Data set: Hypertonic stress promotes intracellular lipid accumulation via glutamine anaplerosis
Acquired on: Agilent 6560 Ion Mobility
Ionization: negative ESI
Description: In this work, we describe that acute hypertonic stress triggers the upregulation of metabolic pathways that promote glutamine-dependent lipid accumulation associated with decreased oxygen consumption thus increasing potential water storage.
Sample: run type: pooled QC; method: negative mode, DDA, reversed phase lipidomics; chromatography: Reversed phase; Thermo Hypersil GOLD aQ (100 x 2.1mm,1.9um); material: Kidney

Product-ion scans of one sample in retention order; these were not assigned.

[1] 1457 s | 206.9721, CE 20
ms2:
- [103.9583, 3]
- [104.0221, 5]
- [107.0148, 5]
- [114.9319, 3]
- [116.1427, 4]
- [118.9910, 100]
- [129.8840, 4]
- [150.8821, 2]
- [153.8691, 4]
- [155.9114, 3]
- [167.8356, 33]
- [185.7993, 37]
- [190.9763, 6]
- [203.9703, 3]

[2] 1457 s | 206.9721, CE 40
ms2:
- [118.0388, 76]
- [123.8772, 59]
- [129.9832, 42]
- [130.0428, 100]
- [134.1472, 54]
- [135.9808, 67]
- [139.0542, 58]
- [145.1091, 42]
- [152.8831, 75]
- [153.8650, 60]
- [168.9537, 42]
- [170.9570, 42]
- [171.0252, 42]
- [172.8350, 75]
- [184.8759, 92]

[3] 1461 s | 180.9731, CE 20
ms2:
- [107.9123, 71]
- [121.0685, 42]
- [126.0692, 32]
- [129.8981, 33]
- [136.1348, 32]
- [139.0119, 24]
- [139.9875, 33]
- [146.0776, 30]
- [151.8745, 48]
- [158.0021, 33]
- [160.1288, 29]
- [164.0816, 39]
- [165.1522, 26]
- [172.7893, 32]
- [172.9128, 100]
- [175.9894, 45]
- [176.1970, 74]
- [179.0792, 26]

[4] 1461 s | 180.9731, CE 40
ms2:
- [102.9364, 17]
- [106.0782, 100]
- [113.1276, 19]
- [120.8429, 21]
- [125.1380, 14]
- [127.8988, 27]
- [128.9705, 14]
- [135.1024, 31]
- [138.9359, 14]
- [141.1116, 12]
- [147.9329, 12]
- [158.0108, 12]
- [172.8135, 26]
- [173.2192, 41]

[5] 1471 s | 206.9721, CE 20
ms2:
- [102.8976, 7]
- [103.9016, 6]
- [114.9133, 6]
- [118.9938, 100]
- [122.9949, 6]
- [124.0360, 24]
- [125.1108, 6]
- [133.0413, 6]
- [144.9835, 9]
- [146.9661, 9]
- [161.8801, 7]
- [167.1374, 10]
- [176.1601, 44]
- [183.9364, 9]
- [184.9090, 6]
- [195.1160, 18]
- [197.1490, 30]
- [200.9773, 14]

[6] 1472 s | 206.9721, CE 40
ms2:
- [124.1129, 100]
- [128.0837, 10]
- [132.8609, 11]
- [135.8389, 12]
- [149.9143, 9]
- [164.9199, 9]
- [166.1142, 14]
- [167.1194, 9]
- [169.8451, 19]
- [169.8908, 62]
- [171.1935, 12]
- [172.0543, 9]
- [195.0334, 20]
- [197.8224, 9]
- [198.1141, 23]
- [201.1548, 19]
- [202.0828, 18]
- [205.0642, 11]

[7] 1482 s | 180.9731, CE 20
ms2:
- [110.1037, 25]
- [111.9320, 25]
- [111.9474, 12]
- [113.9834, 13]
- [116.0528, 21]
- [117.0819, 8]
- [129.1008, 8]
- [131.9408, 15]
- [138.9113, 12]
- [140.0717, 12]
- [142.0306, 16]
- [148.1529, 18]
- [150.8463, 49]
- [154.0124, 42]
- [154.9059, 19]
- [158.8281, 100]
- [159.1579, 22]
- [166.7915, 12]

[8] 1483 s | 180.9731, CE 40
ms2:
- [109.0312, 42]
- [111.9069, 29]
- [115.0512, 48]
- [132.8288, 71]
- [137.1020, 65]
- [137.9787, 100]
- [147.0336, 35]
- [147.9583, 35]
- [148.9094, 43]
- [149.0896, 42]
- [151.9774, 59]
- [155.9201, 47]
- [161.0231, 36]
- [168.9130, 53]
- [169.8633, 47]
- [173.1002, 42]
- [173.9839, 35]
- [175.0727, 36]

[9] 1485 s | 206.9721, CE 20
ms2:
- [104.9853, 16]
- [109.0602, 21]
- [118.9929, 61]
- [122.1074, 12]
- [123.9701, 16]
- [133.0934, 8]
- [144.9835, 14]
- [149.8121, 7]
- [162.9849, 100]
- [168.8543, 9]
- [172.0040, 10]
- [176.1019, 17]
- [177.9365, 10]
- [184.1150, 9]
- [189.8680, 7]
- [192.9464, 14]
- [195.0770, 12]
- [198.1435, 11]

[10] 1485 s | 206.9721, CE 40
ms2:
- [100.1130, 100]
- [118.9067, 52]
- [133.0972, 35]
- [138.8827, 95]
- [138.9892, 29]
- [149.8462, 100]
- [150.9932, 29]
- [156.0851, 76]
- [156.9878, 41]
- [161.7961, 58]
- [164.0771, 35]
- [165.8857, 93]
- [177.1628, 35]
- [184.1533, 64]
- [185.1975, 64]
- [188.9302, 47]
- [198.1973, 47]

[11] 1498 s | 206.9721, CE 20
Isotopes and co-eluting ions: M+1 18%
ms2:
- [101.8493, 33]
- [106.8531, 23]
- [118.1295, 28]
- [119.1465, 38]
- [133.0571, 100]
- [135.9159, 23]
- [141.8152, 30]
- [147.8441, 38]
- [156.0373, 23]
- [156.8841, 21]
- [157.9238, 29]
- [165.1566, 33]
- [171.8720, 30]
- [180.0296, 28]
- [192.0347, 68]
- [194.1944, 25]
- [194.9269, 37]
- [200.9350, 21]

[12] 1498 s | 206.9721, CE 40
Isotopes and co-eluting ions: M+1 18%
ms2:
- [108.0171, 41]
- [121.9228, 16]
- [127.1176, 22]
- [127.9499, 19]
- [148.1359, 30]
- [148.8180, 38]
- [149.1150, 33]
- [153.8648, 19]
- [167.8258, 19]
- [171.0012, 24]
- [172.9722, 49]
- [173.7983, 100]
- [175.0819, 25]
- [176.1508, 38]
- [176.7882, 28]
- [177.8484, 16]
- [191.0147, 33]
- [192.8305, 19]

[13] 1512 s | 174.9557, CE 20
ms2:
- [118.8334, 8]
- [134.9365, 7]
- [137.0776, 16]
- [137.9501, 9]
- [142.9062, 8]
- [145.8849, 29]
- [146.1370, 24]
- [146.8987, 10]
- [152.9089, 14]
- [155.8778, 8]
- [157.9055, 100]
- [162.8370, 9]
- [164.9378, 6]
- [166.1097, 11]
- [173.0911, 12]

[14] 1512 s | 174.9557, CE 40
ms2:
- [103.8697, 33]
- [103.8839, 63]
- [105.0887, 59]
- [109.8422, 19]
- [117.8500, 26]
- [120.1445, 19]
- [122.0504, 38]
- [123.8849, 22]
- [123.9081, 33]
- [132.0247, 22]
- [133.8244, 41]
- [135.1630, 19]
- [136.0091, 37]
- [139.9419, 48]
- [142.1715, 100]
- [147.8811, 27]
- [153.8561, 26]
- [170.8889, 26]

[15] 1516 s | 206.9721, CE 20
ms2:
- [124.8620, 9]
- [126.9530, 13]
- [130.0626, 8]
- [132.8288, 18]
- [132.8649, 9]
- [145.9501, 45]
- [148.8434, 10]
- [162.9799, 100]
- [167.8979, 8]
- [171.0161, 10]
- [174.7911, 33]
- [176.8206, 13]
- [180.1322, 18]
- [189.8584, 10]
- [197.8455, 11]
- [198.7704, 10]
- [204.0249, 11]
- [205.0841, 8]

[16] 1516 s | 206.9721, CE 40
ms2:
- [100.9286, 11]
- [101.8949, 5]
- [109.0747, 9]
- [130.0903, 5]
- [133.1015, 8]
- [139.8349, 9]
- [140.9383, 100]
- [145.8177, 15]
- [151.1813, 6]
- [156.0026, 9]
- [157.0558, 5]
- [161.9033, 6]
- [171.1617, 10]
- [179.2188, 13]
- [182.7782, 10]
- [189.0354, 5]
- [189.0903, 7]
- [193.1783, 7]

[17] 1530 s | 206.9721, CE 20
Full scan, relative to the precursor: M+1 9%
ms2:
- [101.0334, 4]
- [118.9547, 4]
- [118.9928, 100]
- [120.0264, 5]
- [120.0873, 11]
- [125.9559, 5]
- [132.8649, 5]
- [132.9531, 4]
- [142.9727, 5]
- [147.1769, 3]
- [159.9133, 7]
- [163.0779, 4]
- [183.1921, 6]
- [187.1330, 4]
- [187.8756, 5]
- [190.9426, 6]
- [201.8507, 5]
- [203.9491, 4]

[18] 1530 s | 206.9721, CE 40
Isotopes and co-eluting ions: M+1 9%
ms2:
- [104.1321, 12]
- [115.9704, 20]
- [118.9357, 100]
- [124.0126, 13]
- [124.1288, 12]
- [128.0679, 11]
- [151.0145, 29]
- [155.8072, 11]
- [158.8204, 14]
- [159.9440, 12]
- [163.1610, 50]
- [164.8706, 19]
- [168.9951, 10]
- [172.0361, 11]
- [176.1739, 11]
- [176.8122, 21]
- [183.1803, 10]
- [188.1842, 26]

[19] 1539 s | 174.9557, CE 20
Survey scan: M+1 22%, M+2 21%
ms2:
- [102.0881, 17]
- [102.8588, 20]
- [112.9871, 31]
- [113.8758, 31]
- [114.9098, 98]
- [119.0609, 68]
- [123.1199, 24]
- [128.0522, 20]
- [132.1408, 100]
- [138.0195, 20]
- [142.1301, 51]
- [146.0895, 31]
- [148.9650, 17]
- [150.0122, 20]
- [158.1726, 20]
- [170.8979, 54]
- [170.9433, 27]

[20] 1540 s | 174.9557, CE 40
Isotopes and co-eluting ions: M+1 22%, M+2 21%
ms2:
- [100.1085, 54]
- [108.9803, 59]
- [117.0851, 35]
- [120.9002, 30]
- [129.8367, 41]
- [142.9686, 100]
- [144.8830, 41]
- [150.9884, 59]
- [151.8274, 59]
- [158.9299, 30]
- [160.8731, 29]
- [165.1164, 88]
- [169.1119, 29]

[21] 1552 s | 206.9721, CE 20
ms2:
- [102.9117, 4]
- [113.1165, 10]
- [118.9946, 100]
- [119.0461, 6]
- [122.9194, 6]
- [127.1685, 7]
- [127.8831, 4]
- [145.8471, 14]
- [172.9828, 8]
- [179.1071, 5]
- [179.9689, 6]
- [184.8002, 10]
- [187.9423, 6]
- [189.0400, 4]
- [196.1031, 7]
- [197.9478, 8]
- [202.1422, 8]
- [203.8562, 12]

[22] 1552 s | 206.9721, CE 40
ms2:
- [101.0789, 12]
- [103.0520, 17]
- [116.0566, 14]
- [116.9008, 14]
- [125.9873, 14]
- [139.1081, 16]
- [139.1860, 23]
- [141.0290, 100]
- [164.0361, 15]
- [165.8723, 14]
- [169.0531, 35]
- [176.7829, 33]
- [177.9782, 21]
- [178.0385, 32]
- [182.2186, 16]
- [184.9367, 34]
- [205.0144, 14]
- [205.2185, 28]

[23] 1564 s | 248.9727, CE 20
ms2:
- [109.8532, 4]
- [112.9095, 8]
- [134.8479, 5]
- [144.8454, 10]
- [144.8705, 5]
- [145.8093, 6]
- [147.8816, 5]
- [149.9951, 9]
- [154.1492, 6]
- [175.0543, 4]
- [180.7976, 100]
- [182.7782, 5]
- [185.9410, 4]
- [215.9436, 6]
- [223.9665, 6]
- [229.2367, 7]
- [236.1789, 4]
- [237.0988, 5]

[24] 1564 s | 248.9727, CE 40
ms2:
- [108.9005, 5]
- [112.1498, 8]
- [122.8538, 4]
- [137.1547, 5]
- [151.0171, 5]
- [152.1317, 4]
- [154.8496, 10]
- [159.0312, 6]
- [167.8033, 12]
- [173.9521, 5]
- [182.1737, 100]
- [182.2148, 5]
- [189.0210, 10]
- [205.0542, 4]
- [215.9348, 7]
- [229.8793, 5]
- [236.8009, 5]
- [242.1892, 4]

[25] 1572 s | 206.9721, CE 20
ms2:
- [101.1316, 4]
- [105.9493, 3]
- [116.0453, 6]
- [116.1314, 3]
- [118.9935, 100]
- [121.1380, 8]
- [129.1009, 8]
- [131.9887, 5]
- [139.1491, 6]
- [140.8481, 3]
- [142.0140, 5]
- [143.0891, 5]
- [146.0571, 4]
- [152.8401, 4]
- [161.9332, 6]
- [167.2138, 9]
- [177.8159, 6]
- [192.9899, 6]

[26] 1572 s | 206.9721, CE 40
ms2:
- [104.1108, 45]
- [107.0113, 25]
- [120.8582, 30]
- [125.8741, 30]
- [126.8473, 50]
- [131.0801, 50]
- [132.0446, 35]
- [137.1834, 49]
- [140.1722, 50]
- [159.9748, 30]
- [171.7883, 25]
- [171.8091, 32]
- [174.9485, 35]
- [176.1555, 100]
- [178.8884, 35]
- [179.0267, 50]
- [180.0902, 74]
- [198.8292, 100]

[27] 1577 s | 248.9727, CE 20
ms2:
- [109.1474, 5]
- [113.8536, 12]
- [114.8877, 16]
- [118.0048, 6]
- [153.1540, 5]
- [166.8633, 7]
- [180.8468, 5]
- [184.1813, 4]
- [184.7908, 4]
- [213.0465, 4]
- [214.8212, 10]
- [220.8467, 4]
- [222.9427, 5]
- [236.2530, 7]
- [242.9861, 5]
- [244.0768, 10]
- [245.7669, 4]
- [248.9728, 100]

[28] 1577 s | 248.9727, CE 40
ms2:
- [102.9469, 12]
- [111.1008, 100]
- [124.1172, 11]
- [130.0427, 10]
- [142.1736, 15]
- [145.8135, 17]
- [149.1957, 15]
- [155.1439, 9]
- [165.9616, 15]
- [187.0758, 18]
- [196.9951, 12]
- [203.2559, 28]
- [215.1679, 9]
- [224.1851, 12]
- [226.8577, 20]
- [236.2163, 10]
- [239.8263, 29]
- [244.2343, 10]

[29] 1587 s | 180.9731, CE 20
ms2:
- [106.9070, 3]
- [117.8558, 2]
- [130.0786, 3]
- [133.9854, 3]
- [136.9809, 100]
- [137.0287, 4]
- [140.8898, 4]
- [144.8244, 2]
- [146.1916, 3]
- [152.9647, 2]
- [154.0589, 4]
- [157.8941, 4]
- [161.8668, 2]
- [166.0248, 3]
- [166.1545, 3]
- [171.7858, 3]
- [174.1080, 6]

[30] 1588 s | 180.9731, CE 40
ms2:
- [120.0988, 31]
- [120.8653, 14]
- [128.8612, 100]
- [165.9798, 42]
- [166.1706, 17]
- [170.9343, 14]
- [172.1684, 29]

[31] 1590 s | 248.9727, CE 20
ms2:
- [100.0250, 1]
- [102.9470, 2]
- [128.9508, 1]
- [145.9143, 2]
- [174.0769, 1]
- [176.2062, 1]
- [188.0519, 1]
- [197.2391, 2]
- [203.0924, 4]
- [205.9350, 1]
- [210.1335, 1]
- [213.9914, 2]
- [226.8060, 2]
- [231.7491, 4]
- [232.9468, 2]
- [233.8392, 3]
- [234.7598, 1]
- [248.9701, 100]

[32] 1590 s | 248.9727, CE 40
ms2:
- [104.9497, 17]
- [104.9996, 24]
- [128.9074, 14]
- [150.8480, 14]
- [153.1024, 24]
- [157.2034, 14]
- [162.1988, 21]
- [171.9814, 14]
- [177.9689, 19]
- [184.1109, 14]
- [190.1795, 26]
- [200.2092, 16]
- [209.8161, 16]
- [209.9924, 21]
- [236.0988, 29]
- [237.8275, 16]
- [238.8526, 19]
- [239.8402, 100]

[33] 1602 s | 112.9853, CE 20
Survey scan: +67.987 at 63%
ms2:
- [104.9568, 100]
- [106.0532, 39]
- [109.9758, 66]
- [110.9161, 39]
- [111.0919, 59]

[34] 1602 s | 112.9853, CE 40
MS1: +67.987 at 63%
ms2:
- [102.4854, 100]
- [108.9185, 100]

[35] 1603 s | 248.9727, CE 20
ms2:
- [103.0476, 1]
- [105.0281, 2]
- [127.0577, 2]
- [153.1325, 2]
- [157.1984, 1]
- [173.9521, 2]
- [176.8712, 11]
- [177.2230, 3]
- [189.0012, 1]
- [191.0579, 1]
- [194.9946, 2]
- [195.2180, 2]
- [211.8657, 2]
- [231.8285, 2]
- [240.8071, 2]
- [245.7616, 2]
- [246.1102, 2]
- [248.9707, 100]

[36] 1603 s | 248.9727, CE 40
ms2:
- [106.9429, 19]
- [107.0616, 32]
- [112.9206, 92]
- [115.9629, 32]
- [121.0379, 29]
- [142.1384, 20]
- [159.8561, 35]
- [167.0655, 20]
- [173.1458, 20]
- [173.8925, 16]
- [174.1955, 39]
- [180.0056, 31]
- [187.2244, 24]
- [195.8792, 19]
- [208.7549, 100]
- [220.2310, 50]
- [229.2477, 41]
- [246.7510, 32]

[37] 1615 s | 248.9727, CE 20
ms2:
- [118.9926, 4]
- [137.0898, 2]
- [138.1656, 14]
- [143.8929, 2]
- [146.0445, 3]
- [169.2158, 2]
- [170.1262, 3]
- [173.0819, 8]
- [173.8282, 5]
- [177.1351, 3]
- [179.9992, 2]
- [181.0994, 4]
- [189.7770, 3]
- [209.7557, 2]
- [217.7612, 6]
- [233.7647, 2]
- [233.8817, 3]
- [248.9716, 100]

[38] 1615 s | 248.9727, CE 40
ms2:
- [103.8733, 30]
- [105.1444, 25]
- [110.8941, 35]
- [120.1102, 45]
- [121.0838, 30]
- [132.8242, 37]
- [139.0712, 46]
- [172.8076, 26]
- [185.0650, 95]
- [219.0406, 30]
- [220.0400, 85]
- [221.0313, 25]
- [226.2827, 41]
- [230.0322, 40]
- [233.8763, 25]
- [239.0470, 27]
- [245.1044, 100]

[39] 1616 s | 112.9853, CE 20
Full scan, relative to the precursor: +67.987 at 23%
ms2:
- [101.4847, 100]
- [102.3904, 27]
- [105.2384, 21]
- [105.6454, 44]
- [107.0832, 21]
- [107.1732, 15]
- [108.0026, 26]
- [110.1558, 24]

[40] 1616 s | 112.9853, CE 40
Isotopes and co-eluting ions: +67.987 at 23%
ms2:
- [104.5582, 22]
- [107.3028, 44]
- [107.8936, 22]
- [109.1326, 52]
- [109.2963, 22]
- [109.8349, 100]
- [110.5064, 35]

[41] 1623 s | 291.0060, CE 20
ms2:
- [102.9631, 14]
- [103.1270, 6]
- [152.1146, 5]
- [158.9256, 5]
- [166.0694, 7]
- [167.0206, 7]
- [167.8493, 4]
- [180.9308, 100]
- [180.9583, 16]
- [182.0223, 7]
- [187.0004, 97]
- [189.2314, 5]
- [214.1287, 5]
- [229.8424, 4]
- [229.9742, 4]
- [257.8727, 4]
- [257.9285, 6]
- [273.1038, 5]

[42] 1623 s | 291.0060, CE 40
ms2:
- [108.0309, 100]
- [111.1194, 10]
- [146.0782, 21]
- [148.1782, 8]
- [159.9303, 11]
- [168.9763, 17]
- [178.0486, 48]
- [182.2334, 13]
- [187.1044, 18]
- [188.1808, 15]
- [196.8097, 22]
- [199.8201, 12]
- [210.7705, 9]
- [229.0004, 10]
- [260.2379, 9]
- [262.7190, 9]
- [262.8937, 17]
- [270.7190, 24]

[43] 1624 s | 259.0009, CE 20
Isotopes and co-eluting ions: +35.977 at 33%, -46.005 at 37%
ms2:
- [103.0105, 12]
- [105.0708, 12]
- [108.0749, 11]
- [118.9964, 23]
- [120.1178, 14]
- [156.1633, 23]
- [163.8545, 26]
- [175.1095, 17]
- [176.8944, 12]
- [193.1203, 15]
- [197.2050, 11]
- [203.8290, 100]
- [205.9962, 20]
- [212.8788, 17]
- [215.2138, 12]
- [243.9736, 12]
- [251.1118, 14]
- [254.2287, 18]

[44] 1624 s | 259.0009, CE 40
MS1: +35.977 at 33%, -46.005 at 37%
ms2:
- [112.9131, 17]
- [120.9996, 100]
- [122.9618, 28]
- [128.1506, 26]
- [171.1672, 17]
- [191.1156, 17]
- [192.1797, 43]
- [193.0672, 17]
- [210.8245, 19]
- [212.7744, 19]
- [217.1870, 36]
- [218.1821, 19]
- [220.0967, 22]
- [220.2566, 21]
- [233.7382, 36]
- [237.2432, 35]
- [251.2496, 23]
- [253.0936, 19]

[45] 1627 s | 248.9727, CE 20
ms2:
- [118.9128, 3]
- [160.1140, 2]
- [163.9015, 2]
- [173.0500, 4]
- [196.8871, 3]
- [219.7668, 3]
- [230.2803, 3]
- [234.9197, 3]
- [235.8741, 2]
- [237.9661, 2]
- [239.9446, 3]
- [242.8562, 5]
- [248.9731, 100]

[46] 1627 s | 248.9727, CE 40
ms2:
- [106.9287, 100]
- [108.9678, 43]
- [113.0204, 50]
- [143.0937, 60]
- [144.8998, 57]
- [158.9649, 36]
- [160.8599, 100]
- [171.0070, 80]
- [179.7917, 50]
- [184.0354, 65]
- [188.8377, 36]
- [201.9445, 79]
- [203.9951, 57]
- [213.9965, 72]
- [219.0509, 64]

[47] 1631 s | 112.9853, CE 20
ms2:
- [100.0608, 30]
- [102.8130, 22]
- [103.6856, 28]
- [104.7041, 14]
- [105.5963, 100]
- [108.0134, 60]
- [108.2448, 16]
- [108.5525, 41]
- [110.5904, 14]

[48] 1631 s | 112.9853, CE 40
ms2:
- [100.2522, 28]
- [100.6824, 39]
- [103.7096, 44]
- [103.8378, 83]
- [107.4721, 100]
- [107.9261, 29]
- [109.5254, 61]
- [109.7766, 67]

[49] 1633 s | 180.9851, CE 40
ms2:
- [104.9034, 10]
- [114.8574, 19]
- [123.8501, 30]
- [131.0983, 15]
- [132.8930, 100]
- [142.8480, 8]
- [148.0379, 9]
- [150.8779, 12]
- [152.8186, 12]
- [156.9507, 15]
- [176.0493, 17]

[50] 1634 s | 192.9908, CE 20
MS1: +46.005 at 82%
ms2:
- [124.0670, 23]
- [124.1521, 20]
- [153.8648, 23]
- [156.8956, 37]
- [157.0160, 51]
- [164.1882, 32]
- [165.1432, 17]
- [168.8587, 23]
- [171.1752, 23]
- [175.9479, 20]
- [177.0333, 23]
- [178.0432, 20]
- [181.8677, 100]
- [184.1722, 25]
- [185.0319, 28]
- [186.0680, 40]
- [187.7850, 34]
- [190.9042, 40]

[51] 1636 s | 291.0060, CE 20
ms2:
- [105.1132, 2]
- [109.0820, 3]
- [109.8677, 3]
- [147.0336, 4]
- [155.8680, 4]
- [163.8812, 2]
- [166.9910, 100]
- [177.9318, 3]
- [185.8984, 3]
- [186.9332, 6]
- [187.0179, 5]
- [189.8776, 3]
- [235.1168, 3]
- [246.8657, 3]
- [255.7610, 2]
- [258.8338, 11]
- [269.2224, 2]
- [272.0937, 3]

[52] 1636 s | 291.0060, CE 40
ms2:
- [116.9955, 100]
- [128.0758, 19]
- [131.0079, 24]
- [131.9128, 15]
- [135.8794, 10]
- [165.1477, 17]
- [169.9494, 17]
- [187.9185, 20]
- [194.0733, 30]
- [195.1257, 15]
- [206.8251, 16]
- [215.9591, 12]
- [221.0158, 15]
- [229.0946, 8]
- [237.0132, 11]
- [238.8419, 9]
- [263.8246, 13]
- [272.9661, 9]

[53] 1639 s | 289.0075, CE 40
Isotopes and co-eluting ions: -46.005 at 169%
ms2:
- [102.8692, 8]
- [121.8486, 9]
- [125.9365, 43]
- [139.9253, 12]
- [159.8737, 9]
- [163.9843, 100]
- [182.0926, 9]
- [205.2484, 11]
- [214.8263, 7]
- [220.0189, 7]
- [222.8233, 7]
- [223.1244, 40]
- [224.1070, 6]
- [228.2477, 7]
- [252.2370, 9]
- [260.7279, 8]
- [276.2169, 9]
- [280.9435, 29]

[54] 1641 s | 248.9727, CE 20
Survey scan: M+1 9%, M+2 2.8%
ms2:
- [111.8510, 1]
- [122.0879, 1]
- [136.8646, 1]
- [139.8827, 1]
- [146.9914, 1]
- [156.8287, 1]
- [157.9060, 1]
- [160.9525, 1]
- [168.1503, 1]
- [175.1878, 1]
- [221.1347, 1]
- [222.1059, 1]
- [226.7587, 1]
- [233.7328, 1]
- [235.7944, 1]
- [248.9735, 100]

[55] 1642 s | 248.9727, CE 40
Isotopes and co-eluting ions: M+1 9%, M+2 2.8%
ms2:
- [107.8726, 31]
- [134.8641, 35]
- [140.0035, 100]
- [154.8583, 61]
- [171.9494, 22]
- [178.1127, 26]
- [178.1452, 43]
- [209.8514, 35]
- [211.7595, 39]
- [226.1885, 22]
- [228.8473, 39]
- [230.1641, 26]
- [245.2020, 26]

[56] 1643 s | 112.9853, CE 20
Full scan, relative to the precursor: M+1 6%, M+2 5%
ms2:
- [103.3315, 12]
- [103.3637, 3]
- [104.6356, 7]
- [107.7101, 7]
- [108.7593, 100]
- [108.7805, 6]
- [108.9658, 4]
- [110.6161, 4]
- [110.8319, 6]
- [111.0353, 3]

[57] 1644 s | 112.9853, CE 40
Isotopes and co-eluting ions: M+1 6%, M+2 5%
ms2:
- [100.6073, 100]
- [101.8528, 12]
- [106.2824, 10]
- [107.6236, 12]
- [108.4688, 17]
- [109.0820, 9]
- [109.6762, 14]
- [109.8787, 9]
- [110.4698, 9]
- [111.2532, 16]

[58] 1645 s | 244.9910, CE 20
ms2:
- [110.1462, 11]
- [114.1431, 17]
- [115.1146, 13]
- [121.1220, 12]
- [134.1423, 20]
- [135.9808, 21]
- [144.1683, 10]
- [145.9479, 10]
- [159.8432, 100]
- [160.9569, 12]
- [166.2173, 11]
- [170.1942, 11]
- [200.9971, 16]
- [213.7833, 14]
- [225.7809, 11]
- [226.8583, 11]
- [231.8815, 24]
- [232.7983, 14]

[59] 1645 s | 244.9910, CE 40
ms2:
- [103.0317, 17]
- [112.0320, 17]
- [117.0926, 19]
- [120.0949, 22]
- [126.8942, 18]
- [140.9265, 13]
- [148.1910, 17]
- [152.0934, 100]
- [159.9968, 19]
- [173.1689, 21]
- [199.2216, 17]
- [208.1274, 17]
- [211.0365, 15]
- [212.0226, 21]
- [213.8236, 19]
- [220.2154, 21]
- [239.0085, 19]
- [242.7695, 21]

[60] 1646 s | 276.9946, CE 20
ms2:
- [107.0328, 4]
- [139.8719, 8]
- [152.9906, 6]
- [168.2179, 14]
- [168.9906, 100]
- [172.2094, 5]
- [189.8776, 6]
- [192.1311, 4]
- [192.9864, 66]
- [193.0143, 5]
- [203.0791, 4]
- [217.8844, 4]
- [229.0472, 11]
- [236.2377, 4]
- [260.8795, 5]
- [268.2991, 5]
- [274.0355, 4]
- [275.0379, 6]

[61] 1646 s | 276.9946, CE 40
ms2:
- [101.0894, 78]
- [117.1377, 59]
- [157.0770, 59]
- [169.1797, 79]
- [180.1882, 86]
- [180.8562, 98]
- [189.8584, 59]
- [198.0701, 66]
- [211.1219, 65]
- [212.1188, 85]
- [220.1277, 72]
- [223.0791, 78]
- [234.2524, 61]
- [235.1648, 78]
- [253.9214, 64]
- [259.0016, 66]
- [262.2346, 78]
- [266.2526, 100]

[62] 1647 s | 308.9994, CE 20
ms2:
- [104.9193, 46]
- [107.9552, 59]
- [112.0688, 34]
- [129.0179, 34]
- [160.8026, 36]
- [166.1411, 36]
- [171.8446, 32]
- [183.1215, 29]
- [204.9945, 98]
- [223.1192, 34]
- [242.2119, 29]
- [243.1055, 36]
- [257.0693, 61]
- [262.7471, 32]
- [267.0028, 100]
- [272.1339, 47]
- [273.9319, 45]
- [285.6847, 28]

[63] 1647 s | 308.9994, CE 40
ms2:
- [103.1402, 13]
- [125.9053, 11]
- [126.1685, 15]
- [131.1353, 14]
- [133.0413, 15]
- [164.8976, 10]
- [172.9356, 15]
- [185.7846, 22]
- [191.8613, 13]
- [203.9554, 19]
- [214.0372, 13]
- [216.0613, 19]
- [223.9197, 14]
- [233.2595, 100]
- [239.9931, 28]
- [250.9025, 12]
- [272.2830, 10]
- [290.7074, 15]

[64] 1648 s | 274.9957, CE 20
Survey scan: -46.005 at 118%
ms2:
- [104.9675, 8]
- [118.8485, 11]
- [119.8589, 8]
- [149.9526, 7]
- [151.8831, 13]
- [153.1884, 10]
- [169.1797, 7]
- [171.1526, 7]
- [183.2298, 8]
- [192.2468, 10]
- [194.9898, 100]
- [200.8196, 14]
- [204.1044, 7]
- [207.0705, 25]
- [214.9996, 7]
- [223.7533, 7]
- [239.2343, 10]
- [270.7934, 12]

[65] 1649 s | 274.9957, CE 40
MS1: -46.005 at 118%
ms2:
- [109.0083, 12]
- [117.0769, 7]
- [128.9948, 100]
- [160.1815, 7]
- [160.9969, 47]
- [174.8440, 58]
- [193.1192, 5]
- [196.0447, 6]
- [196.8780, 5]
- [202.8631, 6]
- [203.8512, 8]
- [214.9323, 4]
- [225.2327, 6]
- [229.7897, 6]
- [248.2935, 17]
- [252.0659, 5]
- [259.2591, 8]
- [269.1425, 6]

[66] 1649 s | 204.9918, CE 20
ms2:
- [101.8493, 10]
- [104.0151, 7]
- [107.0527, 4]
- [109.8823, 8]
- [111.1042, 5]
- [124.9861, 4]
- [125.8936, 21]
- [127.1254, 18]
- [138.8950, 7]
- [140.0693, 6]
- [153.0091, 8]
- [161.0192, 100]
- [161.0542, 4]
- [167.7943, 4]
- [174.0209, 4]
- [191.9129, 6]
- [195.2326, 5]
- [197.8059, 4]

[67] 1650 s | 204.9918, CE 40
ms2:
- [123.0466, 87]
- [125.8585, 40]
- [128.1467, 40]
- [131.9967, 40]
- [132.1166, 40]
- [135.8267, 47]
- [137.9582, 41]
- [141.9854, 56]
- [162.8547, 100]
- [180.0949, 88]
- [182.9851, 47]
- [187.9821, 34]
- [202.9388, 93]

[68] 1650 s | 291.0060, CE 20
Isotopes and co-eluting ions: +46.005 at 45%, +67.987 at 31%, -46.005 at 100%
ms2:
- [123.9120, 18]
- [145.9773, 24]
- [164.1718, 15]
- [184.7814, 11]
- [192.8160, 29]
- [194.9995, 13]
- [200.7852, 15]
- [202.2263, 26]
- [204.1309, 14]
- [205.9508, 14]
- [223.2751, 25]
- [226.8636, 14]
- [237.2487, 19]
- [268.7206, 15]
- [270.9839, 100]
- [273.8629, 20]
- [277.8414, 11]
- [280.9521, 88]

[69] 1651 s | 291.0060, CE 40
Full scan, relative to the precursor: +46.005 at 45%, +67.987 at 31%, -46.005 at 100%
ms2:
- [112.1461, 18]
- [116.9962, 57]
- [155.8766, 7]
- [156.0373, 8]
- [166.9871, 100]
- [167.0163, 13]
- [187.2280, 12]
- [215.9437, 12]
- [217.2547, 23]
- [227.7494, 8]
- [233.2388, 12]
- [240.7747, 8]
- [244.7616, 11]
- [255.2584, 22]
- [258.8786, 11]
- [259.1359, 9]
- [261.8405, 9]
- [287.8985, 10]

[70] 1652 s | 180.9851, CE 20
ms2:
- [104.9960, 100]
- [111.0187, 7]
- [111.1432, 11]
- [119.0002, 5]
- [119.0760, 12]
- [131.9408, 5]
- [133.9572, 11]
- [146.0235, 3]
- [152.9605, 6]
- [154.9046, 6]
- [160.8467, 5]
- [162.8148, 3]
- [167.9276, 3]
- [170.9252, 6]
- [171.9130, 7]
- [172.8442, 10]
- [174.1585, 5]
- [176.9870, 4]

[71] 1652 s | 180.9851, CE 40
ms2:
- [101.9865, 53]
- [116.9647, 44]
- [124.1521, 44]
- [131.1203, 76]
- [134.1343, 51]
- [142.9852, 100]
- [145.9353, 63]
- [146.1496, 38]
- [162.0748, 88]
- [169.1707, 31]
- [173.9246, 44]
- [175.1958, 92]
- [178.1684, 62]

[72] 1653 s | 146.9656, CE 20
ms2:
- [105.8849, 19]
- [109.1074, 11]
- [117.8841, 15]
- [122.8855, 12]
- [127.8910, 28]
- [131.1393, 15]
- [132.9611, 9]
- [135.8389, 21]
- [138.0522, 19]
- [138.8950, 9]
- [140.9151, 100]

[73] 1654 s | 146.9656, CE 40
ms2:
- [110.1375, 3]
- [115.1396, 100]
- [118.9660, 3]
- [123.0736, 6]
- [127.0509, 4]
- [128.1624, 7]
- [138.8335, 3]
- [141.1866, 3]
- [142.9519, 4]
- [143.1474, 3]

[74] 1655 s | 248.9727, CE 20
ms2:
- [106.9429, 3]
- [116.9957, 18]
- [124.0436, 5]
- [176.1001, 2]
- [183.1027, 1]
- [200.1649, 1]
- [236.0080, 2]
- [248.9701, 100]
